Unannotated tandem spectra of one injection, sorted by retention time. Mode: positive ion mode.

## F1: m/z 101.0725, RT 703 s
101.0720 ... 100.0 | 98.0092 ... 23.5
88.5054 ... 14.0 | 98.3689 ... 2.9

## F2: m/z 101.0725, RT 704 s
101.0724 ... 100.0 | 98.0093 ... 15.1
89.0081 ... 8.5

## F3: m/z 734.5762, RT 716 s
184.0744 ... 100.0 | 734.5714 ... 89.7
573.5323 ... 18.5 | 572.5150 ... 18.3
554.5052 ... 17.4 | 555.5074 ... 10.1
185.0784 ... 10.0 | 731.5530 ... 9.1
300.2903 ... 8.2 | 264.2742 ... 7.6

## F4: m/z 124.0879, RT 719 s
124.0877 ... 100.0 | 80.0517 ... 1.8

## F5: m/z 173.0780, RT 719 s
173.0776 ... 100.0 | 130.0623 ... 35.5
133.9298 ... 17.9 | 151.9433 ... 6.2

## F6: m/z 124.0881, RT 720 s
124.0886 ... 100.0 | 84.0471 ... 1.7

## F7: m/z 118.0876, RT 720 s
118.0872 ... 100.0 | 76.9550 ... 10.8

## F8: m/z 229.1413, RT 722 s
229.1426 ... 100.0 | 135.9713 ... 9.1
137.9629 ... 9.1 | 189.1201 ... 7.6
186.9807 ... 7.2 | 176.1513 ... 6.8

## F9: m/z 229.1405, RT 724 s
229.1412 ... 100.0 | 163.9675 ... 13.1
133.9766 ... 9.9 | 149.0758 ... 9.9
173.1140 ... 9.9 | 174.0989 ... 9.6
172.0820 ... 8.9 | 118.9659 ... 7.6
153.0180 ... 7.6 | 125.0822 ... 7.0

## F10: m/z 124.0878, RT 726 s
124.0881 ... 100.0 | 83.0636 ... 4.0

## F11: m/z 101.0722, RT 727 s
101.0708 ... 100.0 | 97.5116 ... 5.5

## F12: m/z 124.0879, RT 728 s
124.0884 ... 100.0 | 84.0855 ... 1.8
83.0616 ... 1.4 | 84.0587 ... 0.9

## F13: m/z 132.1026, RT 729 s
86.0982 ... 100.0 | 132.1035 ... 88.8
121.9642 ... 6.7 | 115.9636 ... 5.6
87.1023 ... 4.4

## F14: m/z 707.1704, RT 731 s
707.1681 ... 100.0 | 447.1208 ... 19.3
299.0605 ... 15.1 | 357.0652 ... 14.4
371.0966 ... 12.7 | 705.5306 ... 12.0
300.0562 ... 11.7 | 359.0392 ... 10.5
360.0291 ... 10.4 | 373.1088 ... 10.1

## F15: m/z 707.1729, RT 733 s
707.1659 ... 100.0 | 373.0944 ... 25.9
447.1251 ... 20.8 | 705.4722 ... 17.5
371.1111 ... 17.1 | 299.0766 ... 13.4
266.9967 ... 12.9 | 705.4330 ... 11.6
166.0876 ... 10.9 | 225.0526 ... 10.8

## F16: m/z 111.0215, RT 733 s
97.0136 ... 100.0 | 106.0173 ... 62.7
100.0150 ... 43.5 | 98.0107 ... 22.1
88.0056 ... 19.3 | 89.0086 ... 16.6
97.0880 ... 9.7

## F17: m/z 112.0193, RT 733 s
97.0111 ... 100.0 | 106.0182 ... 28.6
100.0141 ... 27.0 | 109.0194 ... 22.2
106.0043 ... 17.8 | 98.0094 ... 14.6
79.0048 ... 13.5 | 110.0201 ... 12.4
94.0009 ... 11.4

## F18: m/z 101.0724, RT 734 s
101.0719 ... 100.0 | 98.0088 ... 15.1
88.5070 ... 7.1

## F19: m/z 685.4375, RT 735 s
685.4434 ... 100.0 | 683.5292 ... 28.6
547.4839 ... 19.6 | 325.2136 ... 14.8
169.1056 ... 13.7 | 683.4759 ... 13.2
264.2755 ... 11.5 | 324.2150 ... 11.2
306.8932 ... 9.5 | 133.1039 ... 9.0

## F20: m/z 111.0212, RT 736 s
88.0064 ... 100.0 | 97.0115 ... 61.4
106.0182 ... 60.1 | 109.0195 ... 37.8
100.0144 ... 31.8 | 107.0136 ... 28.8
98.0097 ... 21.0 | 89.0030 ... 13.7
93.0505 ... 9.4 | 97.9063 ... 9.0

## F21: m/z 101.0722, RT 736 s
101.0724 ... 100.0 | 98.0089 ... 15.6
89.0034 ... 9.6

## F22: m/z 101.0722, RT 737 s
101.0721 ... 100.0 | 98.0089 ... 11.1

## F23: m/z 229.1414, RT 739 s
229.1409 ... 100.0 | 189.1097 ... 13.8
123.0603 ... 8.5 | 145.9556 ... 8.5
129.9725 ... 6.4 | 227.1538 ... 6.1
186.9804 ... 5.3 | 162.9934 ... 4.2
181.9726 ... 4.0

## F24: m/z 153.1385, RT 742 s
153.1409 ... 100.0 | 152.0811 ... 17.1
153.1119 ... 9.1 | 152.1200 ... 7.0
153.0790 ... 5.9

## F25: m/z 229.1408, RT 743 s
229.1397 ... 100.0 | 184.8866 ... 10.9
156.9924 ... 6.0 | 189.1110 ... 5.7
171.0581 ... 4.9

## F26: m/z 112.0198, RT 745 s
106.0173 ... 100.0 | 97.0111 ... 96.3
88.0078 ... 85.4 | 109.0209 ... 75.2
89.0046 ... 58.4 | 110.0175 ... 27.0
97.0538 ... 24.1 | 100.0176 ... 23.4
101.0098 ... 23.4 | 107.0141 ... 23.4

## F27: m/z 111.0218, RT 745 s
88.0062 ... 100.0 | 106.0178 ... 69.4
97.0105 ... 54.9 | 109.0227 ... 27.0
103.0003 ... 25.9 | 79.0014 ... 19.7
111.0230 ... 15.0 | 107.0165 ... 14.5

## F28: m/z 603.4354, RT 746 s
603.4348 ... 100.0 | 601.4500 ... 19.7
601.4818 ... 19.4 | 324.2031 ... 14.4
325.1993 ... 14.2 | 600.4492 ... 11.0
162.1375 ... 9.6 | 601.5424 ... 9.6
402.3243 ... 9.4 | 251.2092 ... 8.9

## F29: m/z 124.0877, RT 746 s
124.0868 ... 100.0 | 94.8961 ... 2.3

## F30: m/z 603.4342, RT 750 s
603.4318 ... 100.0 | 324.2044 ... 45.3
601.4667 ... 24.9 | 267.1392 ... 24.6
95.0868 ... 12.7 | 135.1147 ... 12.7
600.4977 ... 12.4 | 133.1033 ... 12.2
138.1357 ... 12.2 | 588.4933 ... 10.4

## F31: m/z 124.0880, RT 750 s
124.0882 ... 100.0 | 124.0390 ... 17.3
123.0941 ... 12.9 | 123.9660 ... 2.1
123.0560 ... 1.2

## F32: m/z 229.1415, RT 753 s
229.1391 ... 100.0 | 168.0454 ... 16.5
186.9783 ... 14.3 | 187.9881 ... 12.2
157.0636 ... 10.9 | 148.0920 ... 10.6
118.9650 ... 8.7 | 149.0733 ... 7.2
187.0969 ... 7.2 | 212.2371 ... 5.6

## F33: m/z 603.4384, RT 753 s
603.4348 ... 100.0 | 600.4707 ... 26.0
601.4752 ... 23.9 | 279.2350 ... 17.1
325.2030 ... 15.7 | 585.4795 ... 14.0
600.5182 ... 10.6 | 159.0445 ... 10.4
267.1382 ... 10.4 | 601.2603 ... 9.2

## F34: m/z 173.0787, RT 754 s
173.0824 ... 100.0 | 131.0697 ... 16.8
130.0571 ... 9.1 | 114.0938 ... 8.4
155.0796 ... 6.0

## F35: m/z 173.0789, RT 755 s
173.0799 ... 100.0 | 113.0283 ... 10.1
85.0429 ... 8.1 | 130.0609 ... 7.4
133.9236 ... 6.2

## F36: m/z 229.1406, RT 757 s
229.1401 ... 100.0 | 184.8890 ... 12.6
190.1038 ... 7.0 | 186.9784 ... 5.9
142.9914 ... 5.6 | 204.9854 ... 5.6
226.1252 ... 5.6 | 119.9736 ... 5.0
206.9750 ... 4.8 | 187.1221 ... 4.2

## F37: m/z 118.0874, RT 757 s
118.0877 ... 100.0 | 76.9355 ... 13.9
94.9416 ... 10.1

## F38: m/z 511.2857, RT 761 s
142.9392 ... 100.0 | 511.2791 ... 21.7
508.5506 ... 17.5 | 509.5416 ... 10.4
283.2649 ... 9.0 | 413.1953 ... 8.5
300.3082 ... 8.3 | 245.0724 ... 8.1
508.3411 ... 7.4 | 143.9362 ... 6.5

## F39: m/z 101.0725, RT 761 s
101.0733 ... 100.0 | 84.9974 ... 5.1
98.0081 ... 4.4

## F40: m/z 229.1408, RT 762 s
229.1410 ... 100.0 | 187.9819 ... 13.2
151.0418 ... 12.8 | 182.9821 ... 10.4
148.0862 ... 9.6 | 186.0753 ... 9.2
163.9645 ... 8.8 | 206.9153 ... 8.0
145.9505 ... 7.2 | 188.8995 ... 6.0

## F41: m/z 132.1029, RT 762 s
132.1035 ... 100.0 | 86.0983 ... 68.5
87.1008 ... 9.0 | 115.9659 ... 8.8
111.0206 ... 7.3 | 121.9647 ... 3.8
88.0037 ... 3.4 | 123.9618 ... 2.9

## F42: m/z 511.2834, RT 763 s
142.9396 ... 100.0 | 508.5470 ... 18.0
509.3907 ... 12.8 | 508.5812 ... 8.2
271.7243 ... 7.4 | 83.0879 ... 6.1
241.1600 ... 4.6 | 178.9604 ... 4.4
198.8102 ... 4.4 | 509.5572 ... 4.3

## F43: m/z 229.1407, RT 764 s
229.1436 ... 100.0 | 119.9740 ... 17.7
120.9713 ... 6.7 | 141.9807 ... 6.5
184.8846 ... 5.8 | 182.8907 ... 5.6
186.9839 ... 5.6 | 189.1130 ... 5.3
193.1216 ... 5.1

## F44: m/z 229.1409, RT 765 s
229.1403 ... 100.0 | 184.8908 ... 8.0
84.0839 ... 7.2 | 189.1114 ... 7.2
186.9861 ... 6.9 | 211.0900 ... 5.5
146.0761 ... 5.1 | 187.0503 ... 4.0
190.8976 ... 4.0 | 158.0941 ... 3.8

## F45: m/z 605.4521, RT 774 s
605.4521 ... 100.0 | 603.4973 ... 35.9
603.4208 ... 32.3 | 417.3757 ... 21.3
602.5142 ... 20.1 | 585.4918 ... 11.6
587.5025 ... 11.4 | 307.2579 ... 10.7
267.1359 ... 8.5 | 161.1339 ... 7.9

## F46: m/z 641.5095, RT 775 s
294.2422 ... 100.0 | 641.5002 ... 79.9
623.5007 ... 48.1 | 237.2237 ... 37.6
330.2631 ... 31.2 | 536.4686 ... 29.0
605.4511 ... 25.3 | 266.2458 ... 24.4
399.2942 ... 21.3 | 145.0622 ... 18.2

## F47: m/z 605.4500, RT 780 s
605.4520 ... 100.0 | 603.5092 ... 26.5
603.4089 ... 25.3 | 602.4821 ... 18.8
589.5206 ... 12.1 | 324.2122 ... 10.4
96.0938 ... 9.8 | 147.1144 ... 9.2
187.1539 ... 8.3 | 259.2440 ... 7.7

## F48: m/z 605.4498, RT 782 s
605.4471 ... 100.0 | 325.2056 ... 12.9
603.5038 ... 12.4 | 603.4348 ... 12.3
267.1349 ... 10.9 | 324.2036 ... 9.9
603.4853 ... 9.9 | 588.4976 ... 9.1
602.5490 ... 8.0 | 201.1480 ... 7.8

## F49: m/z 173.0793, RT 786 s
173.0773 ... 100.0 | 130.0637 ... 19.4
133.1105 ... 7.9 | 133.9332 ... 7.4
142.0504 ... 7.4 | 133.0759 ... 5.6

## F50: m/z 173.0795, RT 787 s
173.0780 ... 100.0 | 114.0917 ... 12.3
131.0640 ... 10.7

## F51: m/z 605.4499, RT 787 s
605.4478 ... 100.0 | 603.5092 ... 23.1
603.4145 ... 22.8 | 602.4689 ... 7.8
325.2129 ... 7.5 | 267.1347 ... 7.2
589.5281 ... 6.2 | 145.0262 ... 6.0
571.4927 ... 5.9 | 603.9119 ... 5.5

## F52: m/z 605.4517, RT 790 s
605.4520 ... 100.0 | 603.4937 ... 18.8
603.4258 ... 18.3 | 602.5444 ... 17.4
589.5253 ... 17.0 | 342.2305 ... 11.7
603.3312 ... 9.3 | 587.3606 ... 8.4
324.2080 ... 7.9 | 563.5065 ... 7.5

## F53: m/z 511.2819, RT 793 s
142.9385 ... 100.0 | 511.2874 ... 51.9
508.3458 ... 19.8 | 339.8961 ... 16.1
508.5568 ... 15.6 | 363.1673 ... 14.8
283.9450 ... 13.6 | 489.8180 ... 13.6
284.0551 ... 11.5 | 509.3814 ... 11.5

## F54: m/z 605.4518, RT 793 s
605.4482 ... 100.0 | 603.4118 ... 37.7
603.4972 ... 26.1 | 589.5251 ... 18.4
602.4801 ... 13.1 | 175.1471 ... 8.4
405.3753 ... 8.4 | 590.5167 ... 8.4
491.0359 ... 8.2 | 587.5010 ... 8.0

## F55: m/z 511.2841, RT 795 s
142.9382 ... 100.0 | 511.2818 ... 32.3
508.6115 ... 20.6 | 509.5587 ... 19.0
123.1178 ... 16.9 | 236.2352 ... 13.7
133.1077 ... 10.9 | 280.9130 ... 10.5
147.0131 ... 10.1 | 508.5334 ... 9.3

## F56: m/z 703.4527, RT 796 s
703.4594 ... 100.0 | 701.5396 ... 22.5
118.0874 ... 10.6 | 422.3114 ... 7.1
566.5253 ... 5.9 | 700.5488 ... 5.9
233.1786 ... 5.7 | 259.1607 ... 5.7
330.2542 ... 5.7 | 349.1855 ... 5.3

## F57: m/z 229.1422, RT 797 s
229.1419 ... 100.0 | 135.1188 ... 11.2
156.0691 ... 10.1 | 149.0733 ... 8.2
187.1001 ... 6.8 | 150.0754 ... 6.5
163.9641 ... 6.5 | 148.0887 ... 6.0

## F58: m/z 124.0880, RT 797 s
124.0880 ... 100.0 | 108.0715 ... 2.8

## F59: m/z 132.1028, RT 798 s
132.1034 ... 100.0 | 86.0986 ... 79.3
111.0222 ... 6.4 | 106.0161 ... 4.2
89.0348 ... 3.3

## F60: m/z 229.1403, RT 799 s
229.1395 ... 100.0 | 181.9787 ... 19.5
186.9811 ... 12.9 | 147.9507 ... 12.0
189.1163 ... 10.4 | 186.9586 ... 8.7
142.9940 ... 7.5

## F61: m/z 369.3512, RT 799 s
367.3206 ... 100.0 | 95.0872 ... 96.4
189.1730 ... 67.8 | 198.1569 ... 66.1
328.8460 ... 58.9 | 123.1207 ... 53.6
287.2733 ... 51.8 | 229.1896 ... 50.0
247.2453 ... 48.2 | 109.1011 ... 44.6

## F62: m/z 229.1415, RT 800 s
229.1416 ... 100.0 | 184.8922 ... 10.0
186.9884 ... 8.4 | 149.0659 ... 6.8
204.1497 ... 6.6 | 212.1217 ... 6.4
147.9516 ... 6.1 | 130.0895 ... 5.9
187.0578 ... 5.9 | 90.9754 ... 5.7

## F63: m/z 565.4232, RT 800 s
565.4280 ... 100.0 | 330.2477 ... 37.5
173.0946 ... 33.3 | 258.1579 ... 32.9
331.2544 ... 25.8 | 264.2665 ... 21.0
562.4584 ... 18.5 | 281.2937 ... 14.4
405.3734 ... 11.6 | 563.2614 ... 11.6

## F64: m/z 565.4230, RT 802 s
565.4261 ... 100.0 | 258.1630 ... 23.9
330.2531 ... 18.7 | 331.2555 ... 11.5
510.5536 ... 11.1 | 282.3166 ... 10.7
544.5059 ... 10.3 | 299.3167 ... 9.6
173.0941 ... 8.5 | 282.2757 ... 8.5

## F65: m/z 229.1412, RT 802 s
229.1433 ... 100.0 | 184.8908 ... 18.8
148.0872 ... 11.5 | 80.9488 ... 8.6
189.1094 ... 8.3 | 163.9700 ... 6.8
120.0570 ... 6.5 | 203.1338 ... 6.5
190.1075 ... 6.0 | 119.9756 ... 5.2

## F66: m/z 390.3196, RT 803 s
106.0662 ... 100.0 | 388.1914 ... 16.4
356.3369 ... 14.3 | 305.1748 ... 12.2
151.0950 ... 11.3 | 357.0318 ... 11.3
267.0537 ... 10.1 | 371.2604 ... 10.1
296.3344 ... 8.4 | 268.1622 ... 6.7

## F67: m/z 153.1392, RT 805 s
153.1397 ... 100.0 | 152.1164 ... 27.5
152.0840 ... 6.8 | 153.1144 ... 6.5

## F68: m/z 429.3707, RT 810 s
427.3062 ... 100.0 | 165.0909 ... 79.2
427.2287 ... 57.5 | 90.9777 ... 55.6
233.1542 ... 44.3 | 191.1085 ... 39.6
163.1114 ... 37.7 | 192.1139 ... 37.7
190.8998 ... 34.9 | 217.9897 ... 32.1

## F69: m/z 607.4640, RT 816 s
607.4670 ... 100.0 | 605.4515 ... 19.8
330.2523 ... 9.1 | 349.3039 ... 8.7
163.1481 ... 6.1 | 345.2192 ... 6.1
281.2494 ... 5.9 | 236.1384 ... 5.6
587.5023 ... 5.4 | 524.3743 ... 5.3

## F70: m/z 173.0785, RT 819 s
173.0790 ... 100.0 | 130.0632 ... 14.9
130.0405 ... 11.3 | 86.1016 ... 5.5
140.9892 ... 5.0 | 151.9416 ... 4.4
114.0689 ... 3.9 | 128.1068 ... 3.4

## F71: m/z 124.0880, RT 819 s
124.0883 ... 100.0 | 83.0604 ... 1.5

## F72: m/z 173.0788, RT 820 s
173.0784 ... 100.0 | 130.0641 ... 26.7
128.1070 ... 9.2 | 151.9408 ... 6.3

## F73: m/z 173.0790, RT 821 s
173.0795 ... 100.0 | 130.0668 ... 10.9
151.9334 ... 6.9 | 126.1280 ... 5.5
131.0597 ... 5.5

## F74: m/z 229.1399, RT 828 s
229.1416 ... 100.0 | 184.8924 ... 10.4
189.1140 ... 4.7 | 188.0900 ... 4.5
164.9687 ... 4.3

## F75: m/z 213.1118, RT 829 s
213.1143 ... 100.0 | 195.1288 ... 16.1
172.1115 ... 12.9 | 170.1749 ... 11.7
128.1116 ... 9.7

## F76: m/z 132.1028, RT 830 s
132.1036 ... 100.0 | 86.0992 ... 82.4
109.0226 ... 14.1 | 121.9662 ... 13.4
124.9643 ... 10.2 | 111.0188 ... 8.9
100.0176 ... 7.2 | 86.0322 ... 6.9
115.9662 ... 5.5

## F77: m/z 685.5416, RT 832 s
685.5366 ... 100.0 | 683.5255 ... 16.2
682.7219 ... 13.2 | 549.4813 ... 12.7
631.4577 ... 10.6 | 263.1641 ... 9.7
374.2709 ... 9.7 | 631.4936 ... 9.0
324.2037 ... 8.5 | 523.4715 ... 7.2

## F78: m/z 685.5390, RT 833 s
685.5399 ... 100.0 | 683.5074 ... 13.0
263.1664 ... 6.4 | 296.1755 ... 6.2
631.4667 ... 6.2 | 324.2066 ... 4.5
227.1078 ... 3.8 | 542.5829 ... 3.7
486.4018 ... 3.6 | 629.4496 ... 3.6

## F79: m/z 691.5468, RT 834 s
691.5540 ... 100.0 | 631.4765 ... 9.3
688.5639 ... 8.3 | 689.4174 ... 6.7
689.5759 ... 6.3 | 689.5038 ... 5.4
267.1290 ... 5.0 | 353.2611 ... 5.0
382.2881 ... 4.6 | 657.4768 ... 4.3

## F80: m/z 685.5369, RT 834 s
685.5422 ... 100.0 | 631.4611 ... 13.5
683.5094 ... 10.9 | 683.4655 ... 9.9
101.0710 ... 9.2 | 97.1062 ... 5.1
517.2455 ... 5.1 | 164.9193 ... 4.8
681.5240 ... 4.8 | 683.6016 ... 4.8

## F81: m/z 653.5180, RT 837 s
653.5164 ... 100.0 | 589.4597 ... 26.0
346.2428 ... 13.3 | 192.1875 ... 7.9
651.4759 ... 7.9 | 586.5207 ... 6.1
185.1599 ... 5.6 | 590.4580 ... 5.6
179.0880 ... 5.4 | 307.2771 ... 5.4

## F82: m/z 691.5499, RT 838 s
691.5502 ... 100.0 | 631.4688 ... 27.9
688.5687 ... 11.5 | 689.4269 ... 8.3
632.4798 ... 8.0 | 689.6093 ... 6.7
689.5640 ... 4.7 | 688.6638 ... 4.6
630.4531 ... 4.4 | 687.5493 ... 4.4

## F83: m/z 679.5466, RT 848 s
679.5510 ... 100.0 | 608.4767 ... 5.1
677.4608 ... 4.7 | 645.9866 ... 3.3
676.4784 ... 3.1 | 677.0708 ... 3.1
339.2548 ... 2.7 | 452.2501 ... 2.7
547.3089 ... 2.7 | 327.8495 ... 2.5

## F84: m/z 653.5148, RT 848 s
653.5169 ... 100.0 | 589.4570 ... 10.2
650.4775 ... 8.5 | 591.4662 ... 7.9
346.2524 ... 7.5 | 195.0697 ... 6.4
651.4879 ... 5.6 | 149.1335 ... 5.5
457.3698 ... 5.5 | 191.0514 ... 5.3

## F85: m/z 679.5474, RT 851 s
679.5453 ... 100.0 | 677.4108 ... 8.6
608.4746 ... 5.0 | 676.5023 ... 4.4
368.9660 ... 4.2 | 677.4672 ... 4.2
273.2360 ... 4.0 | 677.2697 ... 3.9
643.5077 ... 3.4 | 182.0941 ... 3.2

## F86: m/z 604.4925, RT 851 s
604.4907 ... 100.0 | 539.4193 ... 7.3
600.4969 ... 6.3 | 529.1843 ... 5.9
584.5079 ... 5.7 | 601.5319 ... 5.6
297.0827 ... 5.3 | 356.0720 ... 5.1
542.4672 ... 4.0 | 349.2004 ... 3.6

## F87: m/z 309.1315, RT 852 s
309.1327 ... 100.0 | 140.9059 ... 12.9
241.1752 ... 12.5 | 284.9919 ... 11.2
307.2645 ... 11.2 | 80.9490 ... 10.8
82.9477 ... 10.0 | 221.9801 ... 10.0
307.1257 ... 7.5 | 240.9675 ... 6.7

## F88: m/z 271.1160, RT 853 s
271.1169 ... 100.0 | 135.0032 ... 44.5
225.1264 ... 13.5 | 227.1567 ... 11.0
87.0382 ... 10.1 | 211.1000 ... 9.5
134.0174 ... 8.3 | 185.8891 ... 8.3
83.0602 ... 7.7 | 230.1443 ... 7.7

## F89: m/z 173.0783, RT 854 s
173.0785 ... 100.0 | 127.1107 ... 5.8

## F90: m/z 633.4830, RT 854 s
633.4809 ... 100.0 | 631.4652 ... 61.4
631.5290 ... 11.1 | 226.9522 ... 8.7
379.1841 ... 6.5 | 223.1353 ... 5.3
310.3257 ... 5.1 | 630.4478 ... 5.1
630.4946 ... 5.0 | 549.5971 ... 4.7

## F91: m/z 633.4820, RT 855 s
633.4813 ... 100.0 | 631.4694 ... 41.8
565.4524 ... 9.1 | 630.4971 ... 6.5
631.2656 ... 6.4 | 630.5346 ... 6.1
132.0177 ... 4.4 | 241.1299 ... 4.4
617.6724 ... 3.8 | 307.2762 ... 3.6

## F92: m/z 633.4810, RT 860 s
633.4826 ... 100.0 | 631.4614 ... 24.1
631.5280 ... 17.6 | 565.4601 ... 11.2
592.5187 ... 4.5 | 267.1414 ... 4.1
630.5056 ... 3.9 | 396.2093 ... 3.7
631.3862 ... 3.5 | 130.9967 ... 2.9

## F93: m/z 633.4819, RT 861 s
633.4826 ... 100.0 | 631.4681 ... 23.4
324.1984 ... 9.0 | 565.4578 ... 6.9
226.9519 ... 4.9 | 531.1518 ... 3.6
566.4749 ... 3.5 | 631.3677 ... 3.3
520.7708 ... 3.0 | 131.0063 ... 2.9

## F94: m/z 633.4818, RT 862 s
633.4786 ... 100.0 | 631.4628 ... 15.6
324.2028 ... 10.4 | 565.4539 ... 6.3
631.5261 ... 5.9 | 630.5150 ... 5.6
566.4675 ... 5.4 | 160.0476 ... 3.9
629.4840 ... 3.9 | 279.0923 ... 3.8

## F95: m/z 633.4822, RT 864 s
633.4869 ... 100.0 | 631.4717 ... 15.9
565.4536 ... 12.1 | 631.5367 ... 10.6
605.4561 ... 6.3 | 226.9536 ... 5.8
324.2054 ... 5.6 | 566.4694 ... 5.5
323.1943 ... 4.6 | 327.1624 ... 3.7

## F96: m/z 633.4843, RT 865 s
633.4839 ... 100.0 | 631.4562 ... 15.7
324.2055 ... 10.8 | 567.4805 ... 8.7
241.1209 ... 7.5 | 565.4541 ... 6.9
267.1047 ... 5.9 | 326.2240 ... 4.9
227.1016 ... 4.8 | 631.5228 ... 4.7

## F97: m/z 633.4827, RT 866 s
633.4831 ... 100.0 | 567.4769 ... 13.3
631.4454 ... 9.0 | 565.4508 ... 8.7
631.5303 ... 5.6 | 241.1196 ... 4.5
326.2335 ... 4.5 | 268.1388 ... 3.2
302.2949 ... 3.2 | 566.4603 ... 3.2

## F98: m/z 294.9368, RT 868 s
90.9773 ... 100.0 | 226.9530 ... 80.1
158.9656 ... 64.1 | 159.9657 ... 22.8
160.9601 ... 18.0 | 226.9100 ... 16.0
233.1171 ... 13.1 | 265.1513 ... 10.7
197.0739 ... 8.7 | 225.8849 ... 8.3

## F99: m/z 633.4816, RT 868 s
633.4809 ... 100.0 | 567.4669 ... 6.8
267.1343 ... 6.6 | 226.9451 ... 5.9
326.2170 ... 5.0 | 324.1974 ... 4.7
631.4491 ... 4.7 | 631.4904 ... 4.7
568.4785 ... 3.5 | 162.9961 ... 3.1

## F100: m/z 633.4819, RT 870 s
633.4803 ... 100.0 | 631.4594 ... 6.9
226.9507 ... 5.8 | 567.4720 ... 5.3
267.1317 ... 5.0 | 631.4083 ... 4.1
324.2076 ... 3.7 | 565.4556 ... 3.6
241.1160 ... 3.4 | 501.5923 ... 2.9

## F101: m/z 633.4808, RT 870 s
633.4843 ... 100.0 | 631.4670 ... 10.2
326.2211 ... 8.9 | 226.9545 ... 8.2
565.4550 ... 7.7 | 241.1126 ... 7.0
101.0739 ... 5.4 | 267.1398 ... 4.9
324.2030 ... 3.7 | 631.3745 ... 3.1

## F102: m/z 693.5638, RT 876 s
693.5652 ... 100.0 | 226.9496 ... 16.5
216.9202 ... 6.0 | 556.8641 ... 5.9
422.8886 ... 5.1 | 634.4843 ... 5.0
362.9183 ... 4.3 | 633.4832 ... 4.2
488.8719 ... 4.2 | 521.9475 ... 3.8

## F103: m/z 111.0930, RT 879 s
111.0930 ... 100.0 | 97.0120 ... 33.4
109.0204 ... 6.2 | 88.0071 ... 5.8
100.0163 ... 5.0 | 101.0334 ... 4.4
106.0179 ... 4.4 | 101.0093 ... 2.1

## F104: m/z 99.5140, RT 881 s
97.0125 ... 100.0 | 88.0063 ... 28.3
89.0054 ... 20.9 | 98.0089 ... 12.5
79.0026 ... 10.4 | 80.0021 ... 5.9
77.9418 ... 5.1

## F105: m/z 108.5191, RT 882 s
106.0171 ... 100.0 | 98.0135 ... 74.1
97.0124 ... 56.8 | 88.0036 ... 48.2
100.0162 ... 46.8 | 87.0090 ... 13.0
80.9312 ... 8.6

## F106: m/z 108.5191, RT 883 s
98.0151 ... 100.0 | 87.0059 ... 92.5
97.0105 ... 42.7 | 106.0175 ... 42.7
88.0077 ... 34.1 | 107.0188 ... 27.1
89.0094 ... 22.7 | 86.9705 ... 14.5
96.0045 ... 12.9 | 99.0138 ... 12.9

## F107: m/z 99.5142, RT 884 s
97.0114 ... 100.0 | 87.0071 ... 42.8
88.0069 ... 38.7 | 96.0117 ... 34.9
98.0083 ... 13.8 | 79.0033 ... 7.5
78.0021 ... 4.6 | 90.9525 ... 4.2

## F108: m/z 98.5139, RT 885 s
87.0065 ... 100.0 | 96.0114 ... 89.8
97.0107 ... 15.2 | 95.0134 ... 14.3
78.0023 ... 11.0 | 86.0087 ... 10.8
88.0047 ... 5.6

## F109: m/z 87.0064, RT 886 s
84.0167 ... 100.0 | 75.0127 ... 84.6
87.0056 ... 69.2

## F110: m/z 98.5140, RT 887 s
87.0062 ... 100.0 | 96.0112 ... 95.4
97.0110 ... 9.6 | 78.0019 ... 7.0
86.0081 ... 5.7

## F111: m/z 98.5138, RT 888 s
96.0112 ... 100.0 | 87.0063 ... 90.8
95.0142 ... 9.2 | 86.0083 ... 8.5
97.0130 ... 5.7 | 90.9478 ... 5.5
78.0006 ... 5.4

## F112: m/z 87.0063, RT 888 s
75.0145 ... 100.0 | 84.0213 ... 89.2

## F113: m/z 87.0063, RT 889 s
87.0067 ... 100.0 | 78.0026 ... 28.3

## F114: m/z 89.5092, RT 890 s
87.0062 ... 100.0 | 86.0084 ... 13.5
78.0011 ... 7.9

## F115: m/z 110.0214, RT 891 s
87.0067 ... 100.0 | 96.0111 ... 69.2
99.0149 ... 35.2 | 86.0089 ... 11.5
98.0157 ... 9.9 | 78.0020 ... 8.1
105.0160 ... 5.5 | 95.0141 ... 5.1
99.9498 ... 4.8

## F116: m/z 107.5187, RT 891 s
86.0081 ... 100.0 | 95.0144 ... 76.3
93.0226 ... 48.5 | 77.0037 ... 37.5
96.0124 ... 25.8 | 98.0168 ... 22.0
104.0187 ... 19.9 | 87.0052 ... 19.2
97.0107 ... 12.7 | 75.0106 ... 11.7

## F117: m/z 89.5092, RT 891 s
87.0064 ... 100.0 | 86.0088 ... 9.0
78.0016 ... 4.8

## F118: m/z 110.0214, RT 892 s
87.0064 ... 100.0 | 96.0111 ... 60.9
99.0149 ... 29.5 | 98.0161 ... 10.5
78.0018 ... 9.8 | 86.0087 ... 6.7
105.0161 ... 4.5 | 97.0114 ... 4.3
95.0147 ... 4.0

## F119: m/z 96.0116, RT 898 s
87.0068 ... 100.0 | 96.0113 ... 26.0
86.0087 ... 12.9 | 85.0123 ... 6.4

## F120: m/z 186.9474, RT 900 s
116.9721 ... 100.0 | 181.9482 ... 97.3
117.9808 ... 91.8 | 163.9413 ... 71.8
118.9418 ... 67.7 | 119.9771 ... 60.4
135.9454 ... 54.1 | 84.9608 ... 47.7
164.9842 ... 44.1 | 105.9346 ... 43.2

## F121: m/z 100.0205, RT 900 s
87.0066 ... 100.0 | 96.0112 ... 53.4
78.0011 ... 5.4 | 90.9498 ... 4.4
98.0109 ... 4.4 | 97.0117 ... 4.2

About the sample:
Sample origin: Mus musculus
Acquired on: maXis
Preparation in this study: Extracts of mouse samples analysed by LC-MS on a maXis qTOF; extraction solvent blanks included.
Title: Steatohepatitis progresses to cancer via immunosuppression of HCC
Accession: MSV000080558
